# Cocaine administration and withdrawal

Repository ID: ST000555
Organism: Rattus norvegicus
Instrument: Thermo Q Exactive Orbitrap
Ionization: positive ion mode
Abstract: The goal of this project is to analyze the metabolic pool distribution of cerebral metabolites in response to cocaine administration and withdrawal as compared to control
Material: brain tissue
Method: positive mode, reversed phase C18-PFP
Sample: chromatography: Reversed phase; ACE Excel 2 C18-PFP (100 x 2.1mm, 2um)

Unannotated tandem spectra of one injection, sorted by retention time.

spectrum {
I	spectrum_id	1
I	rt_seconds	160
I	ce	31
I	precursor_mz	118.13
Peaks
72.13/100
}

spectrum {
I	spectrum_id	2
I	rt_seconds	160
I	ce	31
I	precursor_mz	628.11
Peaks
618.74/100
556.30/97
582.19/85
578.80/80
201.10/69
229.14/46
602.78/46
556.93/33
604.83/28
599.21/27
614.48/23
541.44/23
430.14/22
357.08/22
514.62/21
260.30/21
607.05/19
558.25/18
}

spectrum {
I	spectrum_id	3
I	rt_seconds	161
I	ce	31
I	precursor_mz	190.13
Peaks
171.98/100
190.01/26
173.07/11
144.06/8
162.11/2
}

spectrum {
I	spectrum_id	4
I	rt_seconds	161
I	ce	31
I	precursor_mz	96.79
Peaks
79.12/100
69.10/57
55.05/51
67.43/7
57.24/3
70.03/2
}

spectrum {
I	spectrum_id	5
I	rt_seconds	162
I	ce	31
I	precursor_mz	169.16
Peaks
151.12/100
150.14/27
152.10/5
141.16/2
}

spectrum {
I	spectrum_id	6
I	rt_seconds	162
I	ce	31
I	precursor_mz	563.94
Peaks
505.32/100
543.90/99
510.70/92
312.43/82
462.16/70
511.31/70
468.03/59
502.51/59
534.61/51
425.05/50
555.14/50
504.68/48
552.58/42
539.19/41
551.90/40
482.53/38
538.27/37
473.82/35
}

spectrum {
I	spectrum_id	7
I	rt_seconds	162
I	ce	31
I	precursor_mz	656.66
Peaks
644.92/100
595.49/31
647.22/11
623.39/10
644.20/9
643.02/7
647.97/7
636.97/6
569.33/5
591.05/5
563.22/4
638.53/4
245.17/3
416.27/3
627.67/3
630.34/3
639.55/3
546.16/3
}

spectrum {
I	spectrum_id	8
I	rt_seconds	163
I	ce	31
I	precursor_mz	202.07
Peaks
156.06/100
155.11/28
185.03/10
154.11/6
157.06/5
183.86/3
}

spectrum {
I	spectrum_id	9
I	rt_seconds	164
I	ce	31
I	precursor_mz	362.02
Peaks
344.07/100
}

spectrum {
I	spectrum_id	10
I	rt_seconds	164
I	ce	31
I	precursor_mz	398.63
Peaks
380.25/100
382.30/71
370.17/58
180.30/53
352.22/47
245.63/44
244.09/39
355.08/34
369.41/33
353.44/31
340.79/31
200.10/28
389.94/26
379.33/25
246.25/24
354.16/22
217.07/20
323.35/20
}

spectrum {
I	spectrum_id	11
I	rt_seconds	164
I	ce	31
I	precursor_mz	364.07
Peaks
346.10/100
345.11/48
}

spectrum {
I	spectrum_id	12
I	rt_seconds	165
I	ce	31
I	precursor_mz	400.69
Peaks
200.00/100
201.01/68
341.31/28
268.08/27
285.61/20
382.26/19
286.25/17
383.06/14
196.15/14
331.21/14
355.85/13
202.19/11
342.38/11
215.17/10
154.01/9
367.61/9
251.21/8
384.20/8
}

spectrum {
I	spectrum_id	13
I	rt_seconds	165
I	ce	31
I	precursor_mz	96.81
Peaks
69.29/100
79.08/79
55.21/41
68.21/8
67.28/8
97.10/8
}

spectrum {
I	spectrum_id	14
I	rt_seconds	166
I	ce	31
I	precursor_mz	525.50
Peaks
483.87/100
511.59/76
514.77/27
245.07/22
515.79/14
427.26/11
476.45/10
217.22/8
416.13/7
359.07/6
319.18/5
181.10/5
502.40/5
500.42/4
477.12/4
341.12/3
156.25/3
504.68/3
}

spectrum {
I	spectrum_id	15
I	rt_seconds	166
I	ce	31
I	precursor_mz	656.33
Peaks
644.82/100
595.49/21
643.08/11
623.31/8
647.49/8
569.24/6
546.14/6
644.04/5
245.13/4
627.57/4
591.35/4
416.16/4
630.29/3
563.30/3
632.70/3
527.75/2
636.64/2
217.05/2
}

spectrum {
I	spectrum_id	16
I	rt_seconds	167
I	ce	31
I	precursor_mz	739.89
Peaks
674.02/100
644.60/92
681.48/63
674.69/60
645.32/45
670.04/43
687.40/36
235.19/26
263.09/26
699.09/20
726.17/19
712.57/15
663.82/13
676.19/10
569.04/10
724.10/9
694.43/9
664.47/9
}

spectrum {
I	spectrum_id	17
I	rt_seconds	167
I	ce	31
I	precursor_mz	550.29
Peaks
538.35/100
243.09/23
532.18/23
463.51/15
215.16/11
528.41/7
317.25/6
532.93/6
510.62/5
500.53/5
523.43/5
536.95/4
457.45/4
344.05/3
506.64/3
472.07/3
244.12/2
529.36/2
}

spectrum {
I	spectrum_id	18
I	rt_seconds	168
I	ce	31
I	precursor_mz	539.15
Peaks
377.19/100
}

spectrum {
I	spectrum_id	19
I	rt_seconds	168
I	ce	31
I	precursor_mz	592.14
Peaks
483.92/100
511.52/47
235.18/27
263.06/23
448.57/13
566.95/13
512.69/10
503.88/10
515.84/10
552.80/9
430.13/9
434.86/8
569.91/7
449.29/7
426.43/7
578.33/6
457.32/6
569.20/6
}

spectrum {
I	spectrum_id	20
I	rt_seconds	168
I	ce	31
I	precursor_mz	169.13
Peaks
151.14/100
150.18/24
152.13/2
141.15/1
}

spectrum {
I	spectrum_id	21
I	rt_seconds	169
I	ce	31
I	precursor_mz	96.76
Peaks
79.14/100
69.04/32
55.18/19
67.95/4
}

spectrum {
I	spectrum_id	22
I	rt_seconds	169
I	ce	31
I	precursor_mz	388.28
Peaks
371.24/100
}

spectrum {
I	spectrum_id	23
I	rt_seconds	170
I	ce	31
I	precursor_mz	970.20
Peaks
943.67/100
940.39/99
929.65/91
944.44/83
925.92/44
957.80/37
926.60/36
959.07/36
947.08/34
936.91/34
960.04/30
954.44/29
955.84/28
920.54/27
930.69/24
937.80/24
925.05/23
922.77/21
}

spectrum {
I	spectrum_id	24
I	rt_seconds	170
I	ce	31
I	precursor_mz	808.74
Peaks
786.72/100
789.63/44
784.38/31
797.93/29
783.75/29
772.09/24
795.07/23
774.75/23
782.01/22
787.49/21
776.59/17
795.75/17
783.09/16
781.03/16
786.05/15
779.11/14
799.64/13
724.67/12
}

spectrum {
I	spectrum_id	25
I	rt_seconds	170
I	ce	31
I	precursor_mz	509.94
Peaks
454.47/100
458.79/77
205.12/27
177.18/24
333.11/17
501.19/15
493.34/8
449.38/6
450.18/3
178.15/3
334.24/3
491.51/3
496.42/2
206.05/2
488.30/2
497.25/2
492.41/2
452.40/2
}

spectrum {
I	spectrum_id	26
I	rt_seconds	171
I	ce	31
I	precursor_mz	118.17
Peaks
72.10/100
}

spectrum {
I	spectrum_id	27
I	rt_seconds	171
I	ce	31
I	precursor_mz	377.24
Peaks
243.13/100
359.20/14
244.10/13
360.28/3
}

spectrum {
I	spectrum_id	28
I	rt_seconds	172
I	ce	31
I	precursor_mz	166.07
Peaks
120.14/100
149.07/55
138.08/43
123.08/15
148.23/12
135.04/10
132.93/8
133.95/7
147.06/5
137.19/5
139.14/5
121.12/4
122.22/3
124.03/2
135.94/2
125.09/1
151.02/1
107.24/1
}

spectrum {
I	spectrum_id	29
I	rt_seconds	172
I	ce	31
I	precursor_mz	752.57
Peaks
644.39/100
693.80/88
735.19/84
723.16/82
679.17/81
706.23/77
720.37/67
718.66/60
732.39/59
739.50/57
733.07/57
742.36/50
681.14/46
652.02/45
317.32/44
652.94/42
620.29/37
656.14/37
}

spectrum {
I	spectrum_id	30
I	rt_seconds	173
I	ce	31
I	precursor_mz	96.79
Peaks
69.04/100
79.16/96
55.03/45
67.19/8
57.32/4
}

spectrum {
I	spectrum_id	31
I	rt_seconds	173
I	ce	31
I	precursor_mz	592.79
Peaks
559.35/100
583.44/45
579.22/30
531.40/24
245.01/17
563.12/8
217.18/8
416.23/7
483.93/7
546.16/6
526.88/5
545.08/4
553.00/4
553.85/4
560.40/4
554.89/4
528.10/4
532.26/4
}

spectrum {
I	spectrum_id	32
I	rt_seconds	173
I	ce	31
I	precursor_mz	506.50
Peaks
450.97/100
455.35/95
205.13/33
177.13/26
333.05/14
497.29/11
488.56/6
449.31/5
495.50/4
492.08/4
494.19/4
178.14/4
498.06/3
206.06/3
446.40/3
334.27/3
451.96/2
350.19/2
}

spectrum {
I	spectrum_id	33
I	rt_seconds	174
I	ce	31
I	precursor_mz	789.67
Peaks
778.02/100
708.15/65
777.28/51
743.75/39
750.94/31
702.41/30
745.40/28
691.14/27
563.07/25
592.70/24
674.19/23
536.21/20
725.10/18
751.70/18
754.77/15
774.13/15
535.36/14
744.67/14
}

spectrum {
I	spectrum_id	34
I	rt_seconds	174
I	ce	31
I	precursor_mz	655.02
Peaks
644.94/100
483.87/12
644.19/10
614.87/8
577.34/7
559.20/6
627.59/5
630.17/5
511.53/5
201.11/5
611.80/4
567.02/4
478.20/4
377.20/4
623.11/4
560.30/3
595.59/3
569.44/3
}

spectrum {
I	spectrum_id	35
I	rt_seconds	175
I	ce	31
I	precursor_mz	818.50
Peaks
768.16/100
644.77/87
755.43/79
793.42/69
768.84/54
559.22/35
681.65/33
763.77/32
630.42/20
804.85/20
577.20/20
687.58/14
764.55/14
560.28/13
569.34/13
460.21/13
478.31/10
802.39/10
}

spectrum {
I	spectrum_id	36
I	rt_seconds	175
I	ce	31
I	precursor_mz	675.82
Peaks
559.23/100
610.18/60
235.19/60
596.11/53
601.02/49
263.04/44
651.09/28
602.39/28
664.04/27
553.36/24
596.88/23
560.11/22
600.26/21
662.30/21
605.77/19
483.75/19
601.75/16
595.05/16
}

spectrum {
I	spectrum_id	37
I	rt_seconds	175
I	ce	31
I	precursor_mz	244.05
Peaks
197.97/100
226.88/10
199.05/4
}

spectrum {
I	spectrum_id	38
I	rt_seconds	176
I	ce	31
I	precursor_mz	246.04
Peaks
199.99/100
228.92/10
199.03/10
201.01/6
198.02/1
227.89/1
}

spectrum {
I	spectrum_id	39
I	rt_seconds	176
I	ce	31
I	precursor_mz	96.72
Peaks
69.16/100
79.17/71
55.22/20
67.04/8
}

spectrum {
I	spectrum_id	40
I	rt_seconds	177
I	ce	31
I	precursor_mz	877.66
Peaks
726.51/100
693.33/83
824.81/71
791.72/65
832.79/44
518.01/42
863.18/41
717.08/38
830.77/37
840.81/33
792.38/33
852.64/31
665.61/30
831.41/22
783.66/19
841.43/18
699.55/18
694.12/18
}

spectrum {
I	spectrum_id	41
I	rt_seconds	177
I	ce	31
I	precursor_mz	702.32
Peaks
665.24/100
666.12/43
682.30/13
517.96/11
683.94/9
667.20/9
693.26/8
678.79/7
649.60/7
592.51/6
684.58/6
687.08/6
682.99/5
600.13/5
495.30/5
644.33/4
631.50/4
513.24/4
}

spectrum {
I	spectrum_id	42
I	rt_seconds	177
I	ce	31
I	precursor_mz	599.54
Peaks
568.66/100
590.49/48
586.36/35
538.36/21
245.03/18
563.01/17
493.27/11
416.14/9
569.66/8
546.13/6
217.17/6
573.14/6
341.13/4
585.69/4
533.81/4
570.52/4
528.22/4
534.77/4
}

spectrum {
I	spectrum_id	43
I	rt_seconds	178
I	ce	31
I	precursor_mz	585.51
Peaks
517.87/100
538.13/65
545.29/43
444.17/41
537.04/30
518.48/22
533.54/20
540.55/19
520.24/18
519.14/17
345.76/16
567.37/14
466.21/14
544.58/13
433.65/12
499.99/11
568.02/10
528.22/10
}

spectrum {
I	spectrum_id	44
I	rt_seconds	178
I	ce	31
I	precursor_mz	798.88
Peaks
787.39/100
717.53/76
786.68/59
760.53/51
754.68/45
691.25/43
753.08/32
674.26/30
550.01/28
563.18/25
673.28/24
739.52/22
747.28/21
783.59/20
675.34/20
780.87/19
711.35/19
606.60/18
}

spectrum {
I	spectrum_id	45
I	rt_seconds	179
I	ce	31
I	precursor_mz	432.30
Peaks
415.20/100
}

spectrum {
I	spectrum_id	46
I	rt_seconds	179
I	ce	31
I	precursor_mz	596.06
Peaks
564.06/100
587.03/31
582.90/23
534.99/23
245.08/18
562.86/10
582.18/9
557.92/8
217.15/8
416.26/7
530.39/7
546.17/6
586.37/6
488.45/5
359.20/4
569.30/3
527.87/3
576.75/3
}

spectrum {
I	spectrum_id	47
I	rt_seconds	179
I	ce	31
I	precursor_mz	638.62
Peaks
564.02/100
600.68/48
606.70/22
601.35/19
629.44/18
591.44/16
529.22/13
595.77/12
557.97/11
569.27/11
488.59/10
613.64/10
586.64/9
415.22/7
603.94/6
594.85/6
286.16/5
608.99/5
}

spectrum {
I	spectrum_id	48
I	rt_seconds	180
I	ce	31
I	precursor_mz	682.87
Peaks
568.56/100
235.09/55
263.06/55
617.04/51
612.83/33
605.29/33
606.07/27
660.20/27
673.49/24
642.09/19
611.30/16
549.97/16
449.18/12
648.25/11
578.26/10
560.14/9
608.20/9
493.16/9
}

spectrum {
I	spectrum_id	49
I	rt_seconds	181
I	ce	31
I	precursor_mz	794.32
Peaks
782.37/100
712.75/61
755.67/47
749.92/42
783.23/31
706.78/28
691.22/26
776.42/25
674.32/24
732.22/23
563.26/22
748.29/21
543.08/21
748.92/20
767.71/18
599.51/18
546.18/17
781.76/17
}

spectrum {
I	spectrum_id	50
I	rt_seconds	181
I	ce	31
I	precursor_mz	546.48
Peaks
426.68/100
448.94/64
495.59/54
263.02/52
504.00/48
235.13/38
425.97/38
440.28/29
512.62/29
534.03/28
513.37/28
535.90/23
458.76/22
454.41/19
504.86/18
509.80/17
434.64/16
375.34/13
}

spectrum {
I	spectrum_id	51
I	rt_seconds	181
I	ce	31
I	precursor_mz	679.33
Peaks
563.87/100
235.15/62
600.82/53
263.07/40
613.73/35
655.62/34
609.11/33
606.63/32
564.70/25
668.84/21
578.11/17
558.01/16
670.17/16
449.02/16
236.26/14
488.45/14
667.66/12
543.04/11
}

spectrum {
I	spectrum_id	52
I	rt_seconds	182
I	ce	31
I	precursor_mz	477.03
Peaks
423.29/100
346.12/46
337.50/16
346.81/13
450.91/12
268.24/11
455.30/9
416.13/8
466.36/7
338.12/6
259.46/6
245.08/5
328.79/4
449.16/4
424.33/3
418.67/3
332.79/3
332.04/3
}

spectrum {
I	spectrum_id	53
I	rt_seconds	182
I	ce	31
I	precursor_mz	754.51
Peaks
704.35/100
559.20/55
670.05/36
707.88/29
560.16/24
708.53/21
699.97/17
596.25/16
478.07/16
577.09/14
744.86/12
739.25/11
601.89/10
377.39/9
630.26/8
740.24/7
650.84/7
648.27/7
}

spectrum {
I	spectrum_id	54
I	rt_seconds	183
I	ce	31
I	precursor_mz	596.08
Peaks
564.04/100
586.92/54
582.80/38
534.83/22
245.11/19
568.40/15
569.05/13
562.89/13
576.54/9
217.11/8
558.24/8
488.61/7
416.20/7
546.01/7
585.88/6
530.53/6
582.20/5
566.99/4
}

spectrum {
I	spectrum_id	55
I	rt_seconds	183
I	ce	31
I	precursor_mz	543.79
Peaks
423.37/100
504.25/64
235.23/57
263.06/55
492.18/46
426.23/43
512.95/41
448.66/39
434.94/24
449.33/22
450.61/20
440.15/20
455.37/18
506.22/14
375.32/12
521.73/12
440.76/11
451.26/10
}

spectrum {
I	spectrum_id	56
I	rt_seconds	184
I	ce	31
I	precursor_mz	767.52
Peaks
755.50/100
644.67/55
674.30/34
756.54/34
687.48/33
736.51/33
570.50/29
520.85/28
728.16/25
681.81/23
561.62/20
669.79/17
663.40/17
752.28/15
521.45/14
512.04/13
656.60/12
719.26/11
}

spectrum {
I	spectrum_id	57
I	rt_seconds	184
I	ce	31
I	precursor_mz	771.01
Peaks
726.60/100
693.39/61
725.97/59
717.37/33
716.59/21
724.36/20
608.34/14
720.44/13
745.92/11
727.57/10
684.10/10
694.35/9
649.62/8
600.06/7
664.50/7
609.35/6
699.55/5
513.33/4
}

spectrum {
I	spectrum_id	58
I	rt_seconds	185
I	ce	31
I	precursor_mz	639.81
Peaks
570.44/100
521.03/53
595.46/49
511.86/39
566.85/39
614.90/37
561.70/31
623.03/28
627.53/23
605.82/22
559.39/22
483.69/22
592.08/21
556.47/19
571.51/17
597.57/15
603.92/14
606.48/13
}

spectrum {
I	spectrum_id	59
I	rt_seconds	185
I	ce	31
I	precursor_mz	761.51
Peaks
711.21/100
568.62/71
717.34/48
748.51/40
559.15/34
577.24/29
605.53/28
712.14/28
679.72/26
560.22/22
478.27/21
611.47/18
749.85/17
706.89/17
660.32/16
745.37/13
718.19/12
377.28/12
}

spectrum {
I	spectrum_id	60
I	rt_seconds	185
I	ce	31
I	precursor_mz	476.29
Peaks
459.19/100
}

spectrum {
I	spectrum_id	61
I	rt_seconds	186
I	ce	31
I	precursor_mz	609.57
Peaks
568.69/100
599.44/54
595.02/24
577.15/22
538.39/18
559.13/14
565.86/13
532.49/10
598.34/9
570.27/8
560.08/8
478.04/7
578.27/7
600.62/7
590.45/7
495.50/7
493.16/6
509.83/6
}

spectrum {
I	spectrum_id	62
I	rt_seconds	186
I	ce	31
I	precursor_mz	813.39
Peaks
726.46/100
791.21/42
693.74/27
717.08/26
778.43/20
766.53/17
693.06/14
791.94/12
720.34/12
779.47/7
699.10/6
797.99/5
537.60/5
600.02/4
650.01/4
684.06/4
649.39/4
788.50/4
}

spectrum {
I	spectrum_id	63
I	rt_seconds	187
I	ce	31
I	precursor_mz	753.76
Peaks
687.07/100
686.46/80
559.20/70
460.23/66
478.20/53
577.23/44
683.56/44
461.07/36
739.28/33
377.28/32
560.19/29
630.30/28
542.14/22
278.03/19
680.36/19
732.95/19
315.24/18
684.29/18
}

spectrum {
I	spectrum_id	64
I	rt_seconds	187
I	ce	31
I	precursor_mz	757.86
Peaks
563.89/100
707.53/91
712.69/81
674.74/55
708.20/50
559.24/44
478.17/38
577.27/33
743.98/33
703.55/31
744.69/27
630.15/22
600.55/20
713.56/20
560.22/19
742.06/19
606.55/17
377.27/17
}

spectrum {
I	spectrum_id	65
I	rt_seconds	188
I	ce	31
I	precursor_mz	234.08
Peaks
217.11/100
}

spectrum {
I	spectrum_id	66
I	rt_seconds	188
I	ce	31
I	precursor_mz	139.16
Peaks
121.10/100
111.07/75
139.19/70
83.07/12
110.15/9
107.03/8
95.08/8
93.08/5
112.14/5
120.39/4
81.15/3
122.04/2
125.04/1
79.30/1
69.30/1
84.30/1
96.91/1
98.30/1
}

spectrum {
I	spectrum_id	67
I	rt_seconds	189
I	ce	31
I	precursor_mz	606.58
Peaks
564.01/100
591.72/30
594.86/29
577.15/26
595.81/22
534.79/15
559.15/15
562.77/14
567.05/12
532.31/9
478.10/9
587.12/8
578.25/8
560.08/7
583.02/6
430.23/6
377.27/5
492.10/5
}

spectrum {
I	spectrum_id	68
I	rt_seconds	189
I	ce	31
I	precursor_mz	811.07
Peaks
760.96/100
761.82/98
798.07/82
742.09/77
786.36/57
771.41/56
784.88/52
748.26/51
800.61/51
787.55/49
796.51/48
792.46/48
551.46/45
790.47/44
795.74/42
799.17/42
752.13/42
767.57/40
}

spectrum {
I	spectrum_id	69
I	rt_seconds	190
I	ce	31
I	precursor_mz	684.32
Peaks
644.70/100
669.73/13
656.46/11
674.24/11
483.82/10
606.01/7
645.55/5
629.67/5
625.16/5
607.23/5
652.10/5
670.59/5
511.34/5
673.44/4
595.19/4
566.98/3
591.08/3
664.09/3
}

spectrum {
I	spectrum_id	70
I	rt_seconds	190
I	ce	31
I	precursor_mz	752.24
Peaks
702.10/100
556.15/61
667.05/36
586.57/30
742.29/28
704.82/28
559.15/27
705.53/27
551.51/23
577.18/22
641.76/19
648.35/18
733.24/17
739.12/17
723.35/17
560.17/16
478.32/15
741.48/14
}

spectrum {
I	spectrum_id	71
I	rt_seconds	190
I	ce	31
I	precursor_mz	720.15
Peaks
670.09/100
513.61/54
705.45/53
559.28/47
662.34/43
624.35/36
478.16/30
665.59/30
605.39/28
550.44/22
577.31/21
699.36/18
630.45/17
648.16/14
560.26/14
669.34/12
606.46/12
556.17/12
}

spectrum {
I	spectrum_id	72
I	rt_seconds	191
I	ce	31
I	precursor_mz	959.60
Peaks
769.78/100
893.08/90
892.41/29
947.61/23
770.64/22
935.55/21
936.16/18
825.60/18
656.64/16
933.46/16
887.29/16
824.85/16
944.31/15
559.18/13
907.77/12
936.85/12
833.82/11
478.17/10
}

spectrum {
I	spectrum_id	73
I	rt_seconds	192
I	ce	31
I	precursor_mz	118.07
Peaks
72.20/100
}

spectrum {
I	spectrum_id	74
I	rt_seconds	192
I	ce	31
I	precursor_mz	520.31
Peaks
503.17/100
415.28/1
459.33/1
}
